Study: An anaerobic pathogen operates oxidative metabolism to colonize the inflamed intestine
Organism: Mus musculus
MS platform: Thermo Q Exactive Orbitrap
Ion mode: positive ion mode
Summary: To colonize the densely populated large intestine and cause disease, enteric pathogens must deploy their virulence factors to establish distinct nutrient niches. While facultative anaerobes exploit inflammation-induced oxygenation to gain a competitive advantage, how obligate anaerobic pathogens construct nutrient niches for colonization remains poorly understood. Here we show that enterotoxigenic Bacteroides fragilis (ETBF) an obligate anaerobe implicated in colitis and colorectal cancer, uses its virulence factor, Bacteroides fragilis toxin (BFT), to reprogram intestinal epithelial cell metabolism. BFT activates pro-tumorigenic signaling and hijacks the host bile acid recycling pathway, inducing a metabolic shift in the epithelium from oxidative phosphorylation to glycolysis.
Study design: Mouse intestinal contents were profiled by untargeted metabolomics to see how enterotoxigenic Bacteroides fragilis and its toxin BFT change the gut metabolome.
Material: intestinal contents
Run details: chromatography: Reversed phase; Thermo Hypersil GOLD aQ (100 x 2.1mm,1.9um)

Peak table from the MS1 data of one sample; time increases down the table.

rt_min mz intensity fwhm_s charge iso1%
12.46 118.0862 2.0e6 4 - -
12.47 118.0862 2.2e6 8 - -
12.48 83.0609 1.5e6 10 - -
12.48 859.4127 9.0e5 3 2 94
12.49 514.2836 6.2e6 3 1 28
12.49 536.2654 1.3e6 3 1 28
12.52 273.0758 3.8e6 3 1 16
12.52 450.2963 7.8e5 3 1 28
12.56 419.1612 2.7e6 3 1 21
12.56 489.3073 2.5e6 3 1 24
12.56 363.1948 9.7e5 3 - -
12.56 267.1162 2.4e6 3 1 14
12.56 442.2371 1.3e6 3 1 23
12.58 619.2089 1.1e6 2 1 27
12.60 517.3310 1.3e6 2 1 25
12.61 118.0862 2.1e6 2 - -
12.61 442.3165 4.2e6 3 1 28
12.62 607.1751 1.1e6 3 1 36
12.63 547.3051 1.5e6 3 1 28
12.65 450.2964 9.1e5 3 1 25
12.65 531.3103 5.7e6 3 1 30
12.66 514.2838 2.4e6 3 1 29
12.66 496.2730 2.4e6 3 1 28
12.69 118.0862 2.1e6 4 - -
12.70 83.0609 1.3e6 5 - -
12.71 344.2796 2.4e6 3 1 20
12.72 230.1752 8.0e5 3 1 13
12.72 84.0813 8.8e6 1 - -
12.75 450.2964 1.2e6 3 1 28
12.78 83.0609 1.5e6 7 - -
12.78 74.0964 8.8e5 19 - -
12.80 118.0862 2.2e6 3 - -
12.83 118.0862 2.4e6 2 - -
12.84 118.0861 2.3e6 2 - -
12.85 83.0609 1.6e6 9 - -
12.86 597.2875 4.3e6 3 1 31
12.86 344.2795 1.9e6 2 1 19
12.86 452.3119 8.5e6 2 1 27
12.89 630.2978 8.7e5 3 1 29
12.96 452.3119 1.1e6 3 1 23
12.96 211.1330 7.9e5 3 - -
12.96 216.1960 1.2e6 3 1 13
12.96 229.1436 9.2e5 3 1 13
13.05 367.2092 8.4e5 3 1 21
13.06 452.3120 8.7e5 2 1 27
13.07 760.9233 9.8e5 2 2 80
13.07 531.3101 9.9e5 3 1 30
13.08 83.0609 1.6e6 9 - -
13.10 389.2685 1.1e6 2 1 21
13.11 407.2792 1.4e6 2 1 26
13.13 74.0964 9.4e5 17 - -
13.13 83.0609 1.4e6 2 - -
13.14 211.1329 7.8e6 4 1 13
13.14 118.0862 2.3e6 6 - -
13.16 533.3257 2.7e6 2 1 28
13.17 118.0862 2.4e6 2 - -
13.18 517.3309 2.9e6 3 1 30
13.18 464.2831 1.3e6 3 1 27
13.18 500.3041 1.2e6 4 1 28
13.18 452.3119 1.0e6 3 1 29
13.18 482.2936 9.4e5 3 1 27
13.19 543.3294 9.8e5 3 1 30
13.20 521.3475 1.4e6 2 1 25
13.20 118.0862 2.4e6 6 - -
13.20 506.3479 1.1e6 2 1 32
13.21 331.2478 8.0e5 2 1 19
13.24 74.0964 1.3e6 14 1 5
13.25 191.1642 9.8e5 5 1 11
13.25 520.3634 9.0e5 3 1 33
13.26 83.0609 1.5e6 5 - -
13.27 533.3257 4.7e6 2 1 30
13.27 516.2990 7.7e5 2 1 26
13.28 498.2884 1.1e6 3 1 27
13.31 83.0609 1.5e6 4 - -
13.33 407.2033 8.2e5 3 1 18
13.37 509.2181 8.5e5 3 1 25
13.37 424.3056 1.3e6 3 1 24
13.40 74.0964 1.0e6 2 - -
13.41 482.2935 7.8e5 3 1 27
13.41 311.2216 4.5e6 2 1 21
13.41 392.3005 4.4e6 3 1 23
13.41 329.2321 2.3e6 2 1 18
13.41 293.2110 2.0e6 3 1 19
13.41 83.0609 1.9e6 4 - -
13.41 90.5262 8.3e5 62 - -
13.42 118.0862 2.6e6 11 - -
13.42 74.0964 1.1e6 11 - -
13.43 519.3319 1.0e6 2 1 37
13.48 118.0862 2.4e6 1 - -
13.48 83.0609 1.4e6 1 - -
13.51 118.0862 2.5e6 2 - -
13.55 205.1436 1.1e6 4 1 11
13.56 482.2936 5.4e6 2 1 29
13.56 464.2831 2.0e6 2 1 28
13.58 83.0609 1.9e6 6 - -
13.58 355.2454 7.7e6 3 1 21
13.58 378.3213 5.0e6 3 1 21
13.58 487.3418 1.9e6 3 1 30
13.59 315.2530 4.9e6 2 1 19
13.59 413.2661 1.3e6 3 1 29
